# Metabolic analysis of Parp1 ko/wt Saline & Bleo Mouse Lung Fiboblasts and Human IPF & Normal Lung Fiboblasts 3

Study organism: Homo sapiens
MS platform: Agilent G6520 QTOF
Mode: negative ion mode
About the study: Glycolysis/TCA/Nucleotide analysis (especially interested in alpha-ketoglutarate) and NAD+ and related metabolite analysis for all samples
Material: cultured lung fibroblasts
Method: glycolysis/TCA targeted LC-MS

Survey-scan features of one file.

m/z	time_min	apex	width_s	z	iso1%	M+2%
402.976	13.16	1.4e3	5	-	-	-
279.233	13.16	9.5e2	22	-	-	-
130.086	13.16	8.5e2	66	-	-	-
366.058	13.17	1.3e3	17	-	-	-
154.940	13.17	8.6e2	14	-	-	-
131.082	13.19	2.3e3	42	-	-	-
364.053	13.19	9.6e2	6	-	-	-
203.053	13.19	9.2e2	8	-	-	-
366.053	13.21	1.2e3	10	-	-	-
174.016	13.22	2.7e3	6	-	-	-
309.100	13.22	1.7e3	15	-	-	-
127.001	13.24	1.5e3	34	-	-	-
358.997	13.24	9.8e2	12	-	-	-
115.075	13.26	1.1e3	72	-	-	-
101.023	13.26	9.3e2	21	-	-	-
255.010	13.27	2.8e3	21	-	-	-
347.022	13.27	2.5e3	18	-	-	-
157.008	13.27	8.2e2	15	-	-	-
274.139	13.29	1.9e3	16	-	-	-
71.014	13.29	1.2e3	21	-	-	-
450.977	13.29	1.1e3	22	-	-	-
747.501	13.29	8.3e2	18	-	-	-
112.011	13.29	7.9e2	13	-	-	-
145.013	13.31	3.7e3	21	-	-	-
85.029	13.31	3.2e3	21	-	-	-
232.983	13.31	2.7e3	9	-	-	-
347.025	13.31	2.3e3	12	-	-	-
102.019	13.31	2.2e3	21	-	-	-
349.039	13.31	1.8e3	15	-	-	-
296.122	13.31	1.5e3	15	-	-	-
368.984	13.31	1.0e3	8	-	-	-
124.987	13.31	8.6e2	23	-	-	-
299.003	13.31	8.1e2	20	-	-	-
337.015	13.32	2.9e3	12	-	-	-
257.029	13.32	2.3e3	14	-	-	-
361.010	13.32	1.7e3	16	-	-	-
245.037	13.32	9.6e2	6	-	-	-
959.980	13.34	1.4e3	25	-	-	-
83.013	13.34	1.1e3	18	-	-	-
84.993	13.34	1.0e3	16	-	-	-
154.996	13.34	8.2e2	16	-	-	-
239.013	13.34	7.9e2	15	-	-	-
147.029	13.36	3.4e3	15	-	-	-
234.984	13.36	1.3e3	12	-	-	-
371.021	13.36	9.8e2	12	-	-	-
157.011	13.36	9.0e2	13	-	-	-
581.955	13.36	8.4e2	41	-	-	-
258.986	13.36	7.9e2	43	-	-	-
233.027	13.37	2.5e3	12	-	-	-
229.997	13.37	2.5e3	16	-	-	-
197.006	13.37	1.3e3	17	-	-	-
156.966	13.37	1.1e3	16	-	-	-
362.982	13.39	1.1e3	7	-	-	-
154.944	13.39	8.1e2	10	-	-	-
373.039	13.39	7.9e2	14	-	-	-
325.041	13.41	2.5e3	14	-	-	-
427.011	13.41	1.3e3	7	-	-	-
73.030	13.41	1.0e3	22	-	-	-
171.100	13.42	8.3e2	6	-	-	-
230.972	13.44	1.2e3	15	-	-	-
368.976	13.44	1.1e3	58	-	-	-
273.037	13.46	3.4e3	12	1	11	-
116.034	13.47	2.1e3	13	-	-	-
116.068	13.47	7.9e2	30	-	-	-
382.051	13.49	2.6e3	14	-	-	-
384.045	13.49	1.1e3	10	-	-	-
406.095	13.51	3.6e3	14	1	19	-
346.073	13.51	1.9e3	13	-	-	-
362.977	13.52	1.1e3	31	-	-	-
309.099	13.52	9.6e2	13	-	-	-
245.042	13.56	8.4e2	9	-	-	-
344.932	13.56	8.2e2	30	-	-	-
143.106	13.57	1.3e3	53	-	-	-
280.894	13.57	9.6e2	55	-	-	-
281.248	13.62	1.6e3	48	-	-	-
267.082	13.62	9.2e2	21	-	-	-
286.972	13.62	9.1e2	38	-	-	-
721.480	13.64	1.8e3	40	1	71	-
222.936	13.64	1.8e3	56	-	-	-
174.023	13.64	1.3e3	14	-	-	-
204.971	13.64	1.1e3	54	-	-	-
246.898	13.66	9.9e2	20	-	-	-
263.058	13.66	8.3e2	7	-	-	-
203.056	13.67	2.3e3	40	-	-	-
719.464	13.67	1.9e3	34	1	53	-
723.496	13.69	2.1e3	81	1	53	-
256.236	13.69	2.0e3	346	-	-	-
205.053	13.69	9.2e2	25	-	-	-
241.217	13.71	1.5e3	75	-	-	-
959.988	13.72	2.1e3	10	-	-	-
238.885	13.72	9.1e2	17	-	-	-
262.928	13.72	8.8e2	27	-	-	-
436.076	13.72	8.1e2	11	-	-	-
261.061	13.72	8.0e2	19	-	-	-
280.974	13.74	1.3e3	20	-	-	-
345.012	13.76	1.9e3	11	-	-	-
210.983	13.77	1.7e3	24	-	-	-
363.073	13.77	1.7e3	25	-	-	-
193.046	13.77	1.1e3	15	-	-	-
386.943	13.77	1.0e3	9	-	-	-
